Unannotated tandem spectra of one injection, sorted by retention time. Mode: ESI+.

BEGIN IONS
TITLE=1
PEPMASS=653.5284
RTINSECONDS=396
651.767 53
633.447 100
582.690 47
582.402 48
567.344 56
566.232 77
554.102 56
521.228 54
511.240 62
502.365 47
486.567 51
425.141 76
375.195 82
344.228 49
340.075 49
252.788 49
245.102 48
155.065 47
END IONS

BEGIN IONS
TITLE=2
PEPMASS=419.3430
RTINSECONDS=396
403.376 51
397.169 51
395.186 62
381.121 100
379.143 57
371.049 53
359.895 62
357.317 59
355.138 66
353.172 55
307.171 54
261.140 53
240.880 64
207.082 88
205.901 50
199.192 51
122.973 51
121.067 59
END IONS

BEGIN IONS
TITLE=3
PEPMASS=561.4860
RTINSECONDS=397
558.336 44
554.224 39
494.191 47
490.791 38
485.043 81
484.051 41
483.041 100
434.889 40
410.413 37
402.773 38
353.232 40
288.920 39
282.181 44
223.037 41
199.091 46
188.055 56
127.036 41
118.120 39
END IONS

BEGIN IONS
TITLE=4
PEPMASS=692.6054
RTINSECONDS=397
680.218 65
675.479 100
625.258 57
616.669 54
607.207 54
573.480 56
570.030 49
563.201 57
545.186 51
492.154 52
486.868 83
385.235 51
385.196 56
337.109 56
319.045 54
243.113 51
165.108 51
131.030 57
END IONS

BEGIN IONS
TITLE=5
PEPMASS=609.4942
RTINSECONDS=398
607.385 100
607.315 90
606.414 55
509.268 60
473.837 55
462.710 61
407.885 56
380.220 65
351.215 56
318.163 60
300.369 59
300.138 71
243.124 59
219.066 58
186.087 61
180.109 65
171.065 66
113.067 55
END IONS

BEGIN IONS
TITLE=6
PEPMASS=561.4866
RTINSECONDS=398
558.337 100
530.610 74
483.101 72
476.831 83
453.196 83
389.158 71
387.112 81
374.179 84
374.037 91
273.134 78
264.142 71
261.970 76
219.099 71
219.072 84
216.951 86
213.128 95
198.958 93
165.100 74
END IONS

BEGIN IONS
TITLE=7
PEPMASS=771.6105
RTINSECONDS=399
745.285 77
719.323 98
678.112 83
552.221 74
544.894 94
523.570 75
499.163 75
485.037 75
482.218 75
455.105 75
449.046 98
423.182 74
385.168 83
333.193 100
318.167 85
315.194 83
303.163 79
226.950 75
END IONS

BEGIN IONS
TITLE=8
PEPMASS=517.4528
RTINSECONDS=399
515.325 82
514.811 73
511.267 84
499.857 77
497.182 87
475.733 82
472.202 79
433.210 73
409.168 80
352.836 77
349.193 71
315.663 71
303.035 80
293.133 71
200.128 75
183.008 100
158.960 75
105.069 79
END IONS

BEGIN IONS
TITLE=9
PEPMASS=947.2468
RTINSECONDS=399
872.495 8
613.224 9
487.038 35
486.043 32
485.040 84
484.049 20
483.043 100
451.060 10
450.063 31
449.062 65
448.069 25
447.066 85
385.184 9
373.203 8
305.124 9
262.077 10
202.062 9
189.056 9
END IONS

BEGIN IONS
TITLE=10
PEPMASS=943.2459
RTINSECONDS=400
939.519 9
862.870 9
854.955 7
617.257 8
525.238 12
487.037 27
486.040 24
485.041 56
484.046 13
483.045 100
451.058 7
450.072 11
449.063 87
448.070 18
447.069 60
417.060 7
226.951 9
221.990 7
END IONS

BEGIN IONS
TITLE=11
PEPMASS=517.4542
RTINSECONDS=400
515.317 100
489.487 33
461.170 34
428.155 36
396.206 50
384.154 34
383.173 40
383.094 36
369.135 38
355.165 42
350.172 28
328.805 30
293.055 28
243.153 36
236.141 29
229.085 29
221.142 29
142.152 28
END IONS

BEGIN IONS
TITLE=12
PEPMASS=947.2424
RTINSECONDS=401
943.999 7
843.953 7
785.495 7
493.860 8
489.025 11
487.037 41
486.040 29
485.042 100
484.043 11
483.043 48
451.062 18
450.068 19
449.063 56
448.073 18
447.067 62
241.078 10
208.991 7
179.000 7
END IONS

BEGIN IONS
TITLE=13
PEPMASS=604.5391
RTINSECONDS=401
588.451 42
587.407 100
579.362 50
579.261 47
500.364 42
477.963 64
469.240 43
454.189 42
350.887 44
305.253 45
301.101 46
290.305 60
221.157 46
171.058 46
161.128 48
159.113 41
147.080 44
91.064 42
END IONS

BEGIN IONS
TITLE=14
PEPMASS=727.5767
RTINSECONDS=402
674.650 66
489.025 66
478.872 66
449.063 100
402.258 67
397.126 98
353.670 70
332.286 69
298.311 69
273.148 83
245.171 66
244.147 72
239.237 73
228.146 80
220.939 97
195.029 89
194.121 75
149.126 78
END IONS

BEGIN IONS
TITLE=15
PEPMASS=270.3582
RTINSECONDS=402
253.222 93
245.823 100
244.875 88
227.047 95
214.913 100
199.057 100
173.149 86
122.099 86
END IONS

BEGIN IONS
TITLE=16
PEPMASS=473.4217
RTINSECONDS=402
471.308 69
470.287 89
470.213 72
457.299 63
427.982 83
421.183 75
395.225 91
383.281 71
370.137 75
349.074 77
337.159 92
329.198 85
209.014 83
168.995 91
156.048 100
134.068 86
123.083 74
111.040 63
END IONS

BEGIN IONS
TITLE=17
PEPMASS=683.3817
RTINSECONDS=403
623.253 6
584.253 12
583.249 40
582.246 100
568.230 24
567.225 44
565.244 12
555.255 8
554.249 30
553.243 44
551.231 8
539.230 8
535.193 8
534.219 7
533.218 15
511.236 9
507.198 7
505.226 8
END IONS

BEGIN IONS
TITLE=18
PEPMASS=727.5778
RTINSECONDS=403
726.000 71
725.463 64
725.408 100
679.456 67
646.333 83
558.111 65
553.325 68
475.100 69
464.811 64
385.188 69
301.903 71
293.062 67
262.154 62
229.151 65
226.948 64
161.045 74
158.968 72
111.043 68
END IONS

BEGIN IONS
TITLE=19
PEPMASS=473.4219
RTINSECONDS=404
471.381 68
471.295 70
470.281 100
461.274 66
455.322 66
434.167 61
420.106 62
357.186 62
321.057 85
310.319 70
284.942 76
275.105 62
239.240 59
165.088 66
133.061 65
125.065 66
116.998 56
98.973 72
END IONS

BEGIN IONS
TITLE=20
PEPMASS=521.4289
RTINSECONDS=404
519.336 39
518.359 44
516.953 47
488.233 38
458.201 36
391.211 42
385.173 100
326.928 50
321.103 38
278.200 38
266.002 36
243.976 39
243.132 39
233.066 38
216.096 35
199.105 48
182.046 35
147.070 42
END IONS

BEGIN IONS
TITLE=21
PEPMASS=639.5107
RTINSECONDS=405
637.240 100
637.179 99
619.366 72
575.722 77
547.219 68
513.264 66
509.698 72
481.188 66
401.420 68
395.676 72
389.163 73
299.202 73
299.099 85
271.159 68
230.080 92
225.996 86
208.112 73
186.080 76
END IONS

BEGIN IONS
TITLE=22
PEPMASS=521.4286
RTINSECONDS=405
519.481 48
518.388 81
510.359 49
503.209 50
442.709 56
421.216 100
415.870 48
395.129 53
387.199 53
365.150 53
339.933 53
326.910 47
256.106 47
215.097 64
200.968 48
186.091 64
167.042 50
151.038 47
END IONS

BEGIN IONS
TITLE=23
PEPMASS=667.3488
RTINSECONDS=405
665.413 41
613.210 23
600.025 23
584.252 41
583.244 37
582.248 100
580.263 24
567.226 45
553.239 40
552.257 22
538.207 23
533.217 33
511.233 41
498.301 23
259.099 28
175.116 26
173.081 24
168.183 22
END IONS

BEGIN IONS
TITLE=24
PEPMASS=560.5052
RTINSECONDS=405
557.448 59
543.387 78
512.834 65
487.899 61
485.047 100
483.046 90
469.094 57
404.230 58
403.227 71
367.291 65
324.216 54
308.855 54
305.155 57
288.923 70
253.143 70
226.954 58
218.917 54
177.107 58
END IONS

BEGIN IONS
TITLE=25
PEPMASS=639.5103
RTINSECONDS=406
637.504 78
637.361 94
631.193 83
606.839 78
573.399 75
543.362 73
521.184 76
519.203 75
517.187 86
391.191 100
334.171 86
305.058 73
295.129 83
288.146 83
271.156 75
243.134 87
220.935 83
193.094 81
END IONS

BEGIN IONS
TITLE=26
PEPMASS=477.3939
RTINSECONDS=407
475.802 85
431.157 75
400.679 90
393.166 82
382.105 97
379.154 90
375.305 68
367.294 80
366.301 98
337.162 100
299.043 75
289.966 75
265.081 77
216.114 78
199.093 88
191.064 65
156.075 65
150.014 83
END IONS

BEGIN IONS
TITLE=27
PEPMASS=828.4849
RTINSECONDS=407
657.756 8
488.047 14
487.040 49
486.045 12
485.040 100
484.046 38
483.044 80
452.067 10
451.059 16
450.066 16
449.065 44
448.068 26
447.066 85
368.298 11
367.303 16
366.299 92
309.232 8
206.993 9
END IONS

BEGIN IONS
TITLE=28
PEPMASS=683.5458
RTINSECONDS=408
681.256 100
664.248 23
648.347 23
594.228 30
594.048 21
590.217 31
584.241 27
583.255 45
582.251 62
566.273 35
533.223 34
511.221 22
436.679 21
366.295 25
338.111 23
337.152 22
227.953 21
189.028 23
END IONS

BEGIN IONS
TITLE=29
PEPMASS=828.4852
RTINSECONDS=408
489.031 10
487.039 27
486.043 10
485.039 83
484.044 24
483.046 60
451.057 20
450.067 12
449.064 87
448.070 19
447.255 7
447.069 100
422.220 7
371.217 8
367.302 11
366.299 18
353.133 7
311.153 7
END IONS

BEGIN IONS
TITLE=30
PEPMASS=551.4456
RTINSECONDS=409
503.712 69
487.252 100
486.786 61
480.838 78
465.254 72
439.503 65
425.205 69
400.033 66
303.143 73
262.160 66
260.140 65
220.929 61
215.088 65
199.100 64
186.089 68
155.065 64
141.067 68
127.038 97
END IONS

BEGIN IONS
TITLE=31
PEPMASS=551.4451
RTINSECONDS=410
500.670 77
493.217 81
492.877 77
465.241 91
463.669 82
439.698 95
427.227 74
425.217 75
401.168 86
355.226 93
331.175 86
287.149 84
199.093 84
179.000 86
156.079 100
155.067 75
146.992 74
134.095 96
END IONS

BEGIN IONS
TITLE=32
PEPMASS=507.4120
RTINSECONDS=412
483.205 45
481.819 49
465.177 57
436.458 64
422.236 60
421.220 100
397.172 77
390.175 45
379.158 63
362.682 45
301.191 49
275.858 47
220.932 45
200.102 47
171.062 97
167.080 46
156.078 52
111.040 49
END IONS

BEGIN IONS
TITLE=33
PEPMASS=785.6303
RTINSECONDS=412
715.750 28
709.301 25
671.705 27
592.433 24
563.099 27
545.436 28
487.041 23
485.044 100
483.042 39
474.327 22
457.297 23
450.068 32
449.070 56
447.066 40
436.225 25
310.090 23
230.997 32
183.118 26
END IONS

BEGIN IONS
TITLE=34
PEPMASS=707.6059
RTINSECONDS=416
705.356 84
705.245 100
704.317 65
702.865 69
649.203 59
596.752 71
527.209 61
480.341 63
479.336 100
447.840 64
383.194 61
353.171 63
329.215 66
309.242 60
277.214 58
262.927 58
246.150 59
175.099 74
END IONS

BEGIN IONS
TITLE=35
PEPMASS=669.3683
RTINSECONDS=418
667.247 46
666.459 48
625.451 50
611.234 56
587.614 45
583.254 50
582.249 74
568.264 100
554.243 67
553.240 51
550.254 58
538.949 47
511.234 62
496.179 55
384.106 44
366.299 43
256.908 50
226.950 46
END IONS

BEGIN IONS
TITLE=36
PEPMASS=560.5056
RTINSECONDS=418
558.234 52
543.388 100
543.228 35
528.485 33
501.971 32
498.227 60
485.017 32
465.266 35
335.044 38
323.850 37
315.181 35
279.100 37
261.224 53
209.119 39
207.139 35
201.069 32
160.986 32
155.067 39
END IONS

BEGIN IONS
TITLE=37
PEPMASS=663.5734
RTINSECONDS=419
661.456 80
661.219 86
599.157 75
557.169 79
554.242 84
550.239 96
499.322 82
333.112 77
319.222 88
309.239 100
288.926 82
216.096 75
200.077 88
197.119 79
177.025 77
163.132 86
150.009 82
135.056 91
END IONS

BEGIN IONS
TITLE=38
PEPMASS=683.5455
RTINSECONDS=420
681.430 64
669.293 63
652.239 57
630.218 59
622.269 59
621.158 64
599.219 59
546.194 63
534.233 58
523.246 60
507.363 65
467.189 59
355.224 100
330.227 61
328.703 70
265.165 64
242.938 55
158.970 55
END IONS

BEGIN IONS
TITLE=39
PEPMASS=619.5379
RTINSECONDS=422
617.442 100
616.385 79
603.777 66
575.190 73
493.257 67
407.322 67
356.902 69
355.167 66
354.830 70
348.816 70
331.200 75
241.955 66
191.083 66
181.943 66
155.087 66
145.080 63
140.076 85
134.054 63
END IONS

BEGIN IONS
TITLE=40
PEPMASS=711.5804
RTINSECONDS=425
709.457 100
708.505 49
664.390 46
639.407 49
544.172 48
468.372 56
467.378 47
390.910 51
387.221 43
379.110 45
377.094 49
372.175 51
313.276 48
258.912 60
233.946 44
208.140 44
156.107 45
137.092 48
END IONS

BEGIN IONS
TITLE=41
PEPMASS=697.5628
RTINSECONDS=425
694.747 61
694.233 57
693.499 77
657.197 57
656.381 56
628.858 56
628.235 64
623.231 100
597.252 65
584.477 65
576.393 67
539.262 56
439.141 57
437.139 56
435.223 56
376.109 64
293.166 69
220.934 71
END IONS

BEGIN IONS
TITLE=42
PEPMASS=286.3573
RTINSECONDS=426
284.334 100
284.292 40
284.155 20
248.980 20
244.223 22
243.139 16
228.960 19
226.165 16
225.217 22
220.936 33
216.130 24
187.169 19
181.200 17
155.179 20
144.111 19
141.129 18
127.156 23
89.959 17
END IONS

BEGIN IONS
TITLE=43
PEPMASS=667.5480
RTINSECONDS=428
664.478 63
659.404 52
654.227 56
583.248 57
582.240 100
578.172 43
568.243 42
567.224 57
553.250 54
536.369 46
534.219 53
533.214 61
503.283 53
475.102 54
313.267 46
309.235 43
293.139 41
265.268 54
END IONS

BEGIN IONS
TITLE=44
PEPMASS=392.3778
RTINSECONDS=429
390.266 79
384.169 77
380.232 75
345.077 85
333.203 77
328.872 77
328.165 95
320.079 70
299.132 67
298.936 84
294.927 67
278.714 69
276.115 75
259.114 100
220.932 79
214.910 77
149.060 90
143.091 90
END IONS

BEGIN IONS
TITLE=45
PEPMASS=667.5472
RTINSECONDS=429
665.436 35
584.244 36
583.250 50
582.244 100
567.222 57
553.249 65
539.225 37
536.272 36
533.206 37
518.210 36
477.922 42
401.180 41
380.857 35
366.310 46
226.946 39
199.087 38
155.010 38
88.078 38
END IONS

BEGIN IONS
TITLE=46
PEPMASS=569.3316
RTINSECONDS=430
567.377 46
567.216 21
566.374 100
550.487 21
549.491 41
538.216 22
525.243 36
519.200 47
510.221 39
464.038 23
363.926 29
313.271 59
311.257 61
283.101 20
246.134 20
231.113 20
175.113 21
158.966 34
END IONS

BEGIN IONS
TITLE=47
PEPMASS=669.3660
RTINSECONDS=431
667.741 10
667.439 100
666.260 9
626.871 10
583.254 17
582.247 53
575.612 9
567.224 11
539.263 9
537.256 9
536.260 9
534.232 11
533.222 20
525.264 9
432.278 12
242.123 11
224.932 9
79.906 11
END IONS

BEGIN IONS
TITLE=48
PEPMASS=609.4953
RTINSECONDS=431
570.367 80
565.251 69
552.225 75
551.230 75
534.781 73
519.235 69
513.122 78
506.199 80
501.233 75
481.261 71
458.231 76
407.246 91
348.175 89
337.204 100
310.206 76
263.238 69
203.030 73
146.116 78
END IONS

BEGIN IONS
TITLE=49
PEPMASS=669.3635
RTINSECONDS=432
667.443 100
667.267 11
666.243 9
650.296 11
646.560 8
584.250 9
582.248 70
576.152 8
567.219 13
554.251 12
553.247 14
541.239 8
524.235 10
523.237 18
357.245 8
319.230 7
226.952 16
156.081 9
END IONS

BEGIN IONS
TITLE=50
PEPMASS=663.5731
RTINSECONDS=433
661.268 72
621.388 82
533.177 87
505.837 93
492.300 80
473.011 72
425.162 72
424.678 79
394.864 100
389.163 85
366.315 95
308.225 74
282.910 79
252.235 75
200.103 80
199.096 72
177.118 89
175.999 89
END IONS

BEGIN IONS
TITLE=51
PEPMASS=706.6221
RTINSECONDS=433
690.361 100
642.175 79
529.113 79
479.190 89
471.191 87
456.890 83
456.303 77
360.937 79
338.917 77
333.160 81
289.187 81
250.175 96
229.148 87
206.110 96
177.107 83
175.105 81
163.107 83
147.138 96
END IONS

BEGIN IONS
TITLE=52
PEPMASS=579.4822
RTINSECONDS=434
577.381 57
577.322 60
576.414 100
548.364 58
541.451 49
539.240 52
516.345 47
501.365 49
457.225 52
302.169 45
272.086 57
263.244 52
258.122 58
243.115 55
226.953 56
199.093 47
165.087 49
159.973 48
END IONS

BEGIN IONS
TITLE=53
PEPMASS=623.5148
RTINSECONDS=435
621.459 65
621.397 100
620.434 72
589.819 42
571.816 47
555.310 43
535.240 40
524.422 49
523.625 43
487.752 45
432.227 53
364.685 43
323.180 55
321.201 41
245.229 43
227.121 40
226.950 45
133.099 55
END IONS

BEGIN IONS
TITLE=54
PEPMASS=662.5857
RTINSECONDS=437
659.403 82
646.249 86
607.249 84
606.739 100
605.397 90
574.207 82
553.126 82
549.211 86
492.258 82
448.210 92
365.214 84
359.146 82
346.038 92
333.748 98
247.206 96
201.080 80
148.997 82
143.083 78
END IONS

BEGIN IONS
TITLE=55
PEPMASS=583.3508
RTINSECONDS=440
581.384 20
580.392 92
580.284 21
569.245 56
568.230 100
566.238 17
565.240 40
556.253 25
555.254 20
554.246 33
541.234 19
540.238 55
539.228 50
536.208 16
533.224 18
501.376 21
255.233 17
190.126 18
END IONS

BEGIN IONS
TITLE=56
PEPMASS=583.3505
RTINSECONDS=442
581.381 27
580.390 100
569.236 31
568.230 52
565.245 13
552.231 12
541.234 12
540.237 18
539.235 51
526.223 12
508.206 11
501.377 13
496.266 11
495.231 15
494.204 13
401.340 14
311.251 12
265.191 11
END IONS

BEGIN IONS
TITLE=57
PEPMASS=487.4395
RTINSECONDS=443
485.035 85
450.067 63
449.063 98
442.214 69
432.753 64
432.463 77
418.869 58
410.150 69
407.655 56
407.479 56
391.210 66
383.202 56
383.155 100
353.138 54
288.927 54
273.108 60
259.838 61
182.078 64
END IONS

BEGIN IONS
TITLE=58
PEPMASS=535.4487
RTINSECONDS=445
533.832 48
532.389 51
490.229 62
468.200 56
421.222 54
398.903 47
395.199 46
381.186 100
372.863 55
341.154 49
331.160 49
252.193 55
230.937 51
224.108 51
200.105 48
188.077 49
155.070 55
127.037 51
END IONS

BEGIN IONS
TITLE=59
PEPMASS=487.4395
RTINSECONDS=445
485.289 67
485.045 87
484.807 84
457.258 65
448.069 59
443.277 70
420.132 86
416.717 78
411.198 83
391.178 100
389.126 60
365.152 71
349.114 75
328.093 81
258.944 57
239.156 73
200.953 64
131.096 70
END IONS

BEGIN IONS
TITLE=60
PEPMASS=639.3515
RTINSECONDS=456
611.250 8
579.223 11
568.263 8
566.208 9
565.202 15
554.241 6
553.241 50
552.236 100
537.210 6
521.218 10
519.213 8
504.217 8
503.206 15
502.195 7
495.233 8
494.227 9
493.222 30
466.222 7
END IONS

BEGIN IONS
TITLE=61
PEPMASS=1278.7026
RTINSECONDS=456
815.521 3
770.662 3
751.524 4
654.479 3
642.244 3
641.247 15
640.248 53
639.245 100
638.249 3
612.260 3
611.252 4
557.218 3
553.239 4
552.236 5
371.169 3
360.160 4
242.926 3
226.952 3
END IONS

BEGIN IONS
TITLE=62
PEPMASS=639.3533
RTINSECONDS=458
637.419 12
623.378 23
612.276 19
611.255 12
579.220 14
568.259 11
565.204 12
553.237 21
552.232 100
537.220 19
524.237 18
509.262 11
504.214 12
503.209 29
494.228 24
493.225 27
479.338 12
465.218 11
END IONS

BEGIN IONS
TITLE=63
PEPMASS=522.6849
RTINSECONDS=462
520.184 70
514.213 73
506.908 77
503.982 100
489.245 92
459.016 70
457.184 77
443.942 90
406.300 75
383.044 72
375.209 68
338.303 93
332.842 68
291.029 80
270.318 75
205.129 68
183.082 72
177.164 77
END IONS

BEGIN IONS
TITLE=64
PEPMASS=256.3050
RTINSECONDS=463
254.246 85
233.931 83
218.012 77
215.031 77
214.911 81
204.085 100
197.020 87
193.959 92
193.129 77
170.019 73
124.007 94
120.061 67
END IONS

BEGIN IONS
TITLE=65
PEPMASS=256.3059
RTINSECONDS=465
236.240 56
233.937 68
233.149 76
214.911 92
213.121 60
211.202 100
211.049 78
190.183 65
186.855 87
184.926 65
173.100 68
172.977 59
167.811 59
155.101 59
133.099 63
END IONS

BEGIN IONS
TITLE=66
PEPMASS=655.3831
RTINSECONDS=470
653.412 20
653.262 29
651.345 17
569.271 56
568.269 100
554.256 21
553.235 44
550.253 28
521.214 18
520.250 23
509.254 22
495.249 24
481.261 21
480.254 25
479.240 23
239.153 19
225.149 19
153.059 19
END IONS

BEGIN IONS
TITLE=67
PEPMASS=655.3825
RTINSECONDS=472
653.423 12
653.390 9
653.260 12
595.250 7
570.274 10
569.268 40
568.264 100
553.245 19
551.260 25
550.259 23
525.291 8
521.214 7
519.235 15
501.215 13
494.230 7
481.257 16
479.241 9
465.263 8
END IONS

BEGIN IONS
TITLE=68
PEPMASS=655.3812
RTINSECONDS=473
653.392 11
653.261 100
652.400 10
569.267 16
568.268 47
566.199 9
565.210 11
554.248 12
553.241 36
552.231 41
538.210 10
522.234 11
505.219 9
503.205 11
495.240 10
493.222 11
481.205 10
377.204 9
END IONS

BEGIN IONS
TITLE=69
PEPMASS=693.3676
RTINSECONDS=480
691.469 24
691.395 21
690.392 15
657.257 16
631.265 15
622.237 14
620.221 25
619.218 100
587.766 14
547.235 19
545.209 14
544.215 15
492.888 31
364.151 16
288.920 20
237.128 16
227.957 14
153.094 16
END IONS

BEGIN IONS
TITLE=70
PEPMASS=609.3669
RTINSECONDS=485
591.266 75
585.268 74
577.246 70
560.240 88
559.232 98
550.307 60
550.255 77
503.252 98
503.107 67
499.209 98
477.268 77
476.220 64
408.651 60
405.194 59
375.163 90
243.939 70
164.922 100
142.939 64
END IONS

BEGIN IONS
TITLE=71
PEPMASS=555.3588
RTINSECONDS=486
553.365 39
553.276 28
552.845 33
530.004 35
470.368 35
436.353 40
413.193 50
403.234 30
394.335 29
378.788 33
348.199 30
341.054 31
316.343 36
226.947 32
223.065 49
142.939 100
136.932 42
131.930 27
END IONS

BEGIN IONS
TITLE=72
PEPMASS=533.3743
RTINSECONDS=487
531.815 10
531.746 12
531.401 19
531.200 8
518.839 9
494.353 16
456.348 10
454.339 24
454.093 10
454.034 14
453.336 100
435.327 10
422.223 10
398.906 9
276.898 9
244.957 9
219.952 9
213.045 10
END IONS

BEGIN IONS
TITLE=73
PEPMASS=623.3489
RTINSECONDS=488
621.232 43
564.226 15
563.224 26
562.211 18
555.273 34
551.266 18
537.241 82
536.242 100
524.239 19
519.239 16
504.222 18
502.230 18
492.252 28
492.206 23
491.206 88
478.233 26
477.229 48
284.245 16
END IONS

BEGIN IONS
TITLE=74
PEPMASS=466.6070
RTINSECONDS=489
465.057 54
464.347 100
434.314 58
433.286 65
430.784 54
411.097 60
401.151 56
355.316 65
350.296 56
188.032 71
154.977 65
123.124 61
END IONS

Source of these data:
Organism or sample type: Cyanobacteria
Mass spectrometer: maXis
Preparation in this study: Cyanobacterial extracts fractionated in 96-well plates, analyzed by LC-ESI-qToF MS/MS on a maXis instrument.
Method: LC-ESI-qToF MS/MS, maXis
Project: Cyanobacteria
